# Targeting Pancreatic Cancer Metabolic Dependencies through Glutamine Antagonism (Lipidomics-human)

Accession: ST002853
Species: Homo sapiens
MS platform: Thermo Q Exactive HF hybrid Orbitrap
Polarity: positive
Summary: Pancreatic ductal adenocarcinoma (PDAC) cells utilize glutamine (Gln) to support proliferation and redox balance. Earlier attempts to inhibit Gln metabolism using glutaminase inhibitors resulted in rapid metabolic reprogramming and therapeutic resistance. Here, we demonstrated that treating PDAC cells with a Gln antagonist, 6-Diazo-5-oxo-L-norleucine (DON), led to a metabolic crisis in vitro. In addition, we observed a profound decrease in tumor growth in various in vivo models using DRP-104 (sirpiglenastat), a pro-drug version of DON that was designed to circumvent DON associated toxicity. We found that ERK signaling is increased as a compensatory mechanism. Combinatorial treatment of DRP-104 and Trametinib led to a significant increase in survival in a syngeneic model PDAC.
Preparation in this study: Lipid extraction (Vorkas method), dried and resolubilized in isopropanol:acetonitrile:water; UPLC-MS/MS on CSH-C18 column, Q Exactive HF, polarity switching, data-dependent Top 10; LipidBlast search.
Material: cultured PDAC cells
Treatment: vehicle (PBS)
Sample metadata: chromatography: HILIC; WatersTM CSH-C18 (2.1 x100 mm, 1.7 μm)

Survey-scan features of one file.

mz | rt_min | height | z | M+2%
212.151 | 12.15 | 6.4e4 | - | -
96.045 | 12.15 | 6.2e4 | - | -
121.480 | 12.15 | 5.0e4 | - | -
113.071 | 12.15 | 2.8e4 | - | -
76.022 | 12.15 | 2.2e4 | - | -
77.778 | 12.15 | 1.8e4 | - | -
111.056 | 12.17 | 1.4e5 | - | -
121.524 | 12.17 | 6.6e4 | - | -
118.067 | 12.17 | 5.5e4 | - | -
422.035 | 12.17 | 4.4e4 | - | -
216.015 | 12.17 | 3.8e4 | - | -
646.035 | 12.17 | 3.5e4 | - | -
290.020 | 12.17 | 2.3e4 | - | -
194.118 | 12.17 | 2.1e4 | - | -
176.103 | 12.19 | 1.6e5 | - | -
97.029 | 12.19 | 9.5e4 | - | -
98.061 | 12.19 | 2.3e4 | - | -
428.036 | 12.21 | 7.8e4 | - | -
426.991 | 12.21 | 2.2e4 | - | -
337.040 | 12.24 | 8.6e4 | - | -
108.056 | 12.24 | 6.1e4 | - | -
615.154 | 12.24 | 4.8e4 | - | -
116.064 | 12.24 | 4.2e4 | - | -
198.085 | 12.24 | 2.9e4 | - | -
234.025 | 12.24 | 2.5e4 | - | -
292.102 | 12.24 | 1.8e4 | - | -
120.102 | 12.26 | 1.6e5 | - | -
336.140 | 12.26 | 2.6e4 | - | -
158.154 | 12.28 | 1.5e5 | - | -
324.059 | 12.28 | 9.3e4 | - | -
81.046 | 12.28 | 7.3e4 | - | -
358.121 | 12.28 | 6.9e4 | - | -
307.995 | 12.28 | 5.0e4 | - | -
130.134 | 12.28 | 2.6e4 | - | -
77.785 | 12.28 | 2.3e4 | - | -
260.053 | 12.30 | 6.5e4 | - | -
121.525 | 12.30 | 4.4e4 | - | -
77.751 | 12.30 | 3.4e4 | - | -
282.034 | 12.30 | 2.5e4 | - | -
274.092 | 12.30 | 2.2e4 | - | -
276.119 | 12.30 | 1.8e4 | - | -
121.503 | 12.32 | 2.6e4 | - | -
77.739 | 12.32 | 2.2e4 | - | -
121.459 | 12.32 | 2.0e4 | - | -
77.773 | 12.35 | 3.2e4 | - | -
98.985 | 12.37 | 1.7e5 | - | -
365.105 | 12.37 | 8.6e4 | - | -
250.093 | 12.37 | 4.9e4 | - | -
246.156 | 12.37 | 3.9e4 | - | -
293.084 | 12.37 | 3.5e4 | - | -
298.097 | 12.37 | 1.9e4 | - | -
450.158 | 12.39 | 3.1e4 | - | -
191.067 | 12.42 | 2.1e4 | - | -
139.048 | 12.42 | 1.8e4 | - | -
192.033 | 12.44 | 1.3e5 | - | -
231.098 | 12.44 | 9.2e4 | 1 | -
146.027 | 12.44 | 5.3e4 | - | -
165.049 | 12.44 | 5.0e4 | - | -
143.118 | 12.44 | 4.9e4 | - | -
218.150 | 12.44 | 3.7e4 | - | -
368.020 | 12.48 | 2.9e4 | - | -
179.049 | 12.51 | 4.4e4 | - | -
165.127 | 12.53 | 3.4e4 | - | -
212.152 | 12.53 | 3.1e4 | - | -
203.277 | 12.53 | 2.7e4 | - | -
156.112 | 12.56 | 5.7e4 | - | -
121.526 | 12.56 | 3.0e4 | - | -
121.481 | 12.56 | 2.9e4 | - | -
77.751 | 12.56 | 2.5e4 | - | -
190.993 | 12.58 | 2.5e4 | - | -
77.774 | 12.60 | 2.6e4 | - | -
870.609 | 12.62 | 5.3e4 | - | -
870.894 | 12.62 | 2.1e4 | - | -
170.926 | 12.65 | 3.0e4 | - | -
121.483 | 12.67 | 2.9e4 | - | -
77.775 | 12.67 | 2.2e4 | - | -
162.929 | 12.71 | 1.3e5 | - | -
137.984 | 12.71 | 9.9e4 | - | -
130.933 | 12.71 | 7.1e4 | - | -
304.937 | 12.71 | 4.0e4 | - | -
144.928 | 12.71 | 2.9e4 | - | -
166.980 | 12.74 | 1.5e5 | - | -
202.922 | 12.74 | 7.1e4 | - | -
212.986 | 12.74 | 3.9e4 | - | -
211.952 | 12.74 | 2.4e4 | - | -
300.202 | 12.74 | 2.0e4 | - | -
106.087 | 12.76 | 1.7e5 | - | -
869.895 | 12.76 | 1.1e5 | - | -
870.466 | 12.76 | 7.0e4 | - | -
236.897 | 12.76 | 4.5e4 | - | -
116.119 | 12.76 | 2.2e4 | - | -
136.950 | 12.78 | 4.5e4 | - | -
761.534 | 12.78 | 3.9e4 | 2 | -
157.074 | 12.78 | 1.9e4 | - | -
870.037 | 12.83 | 1.0e5 | 1 | -
869.752 | 12.83 | 7.5e4 | 1 | -
761.410 | 12.83 | 4.1e4 | 2 | -
761.158 | 12.83 | 3.6e4 | 2 | -
96.958 | 12.86 | 1.3e5 | - | -
870.323 | 12.86 | 7.7e4 | - | -
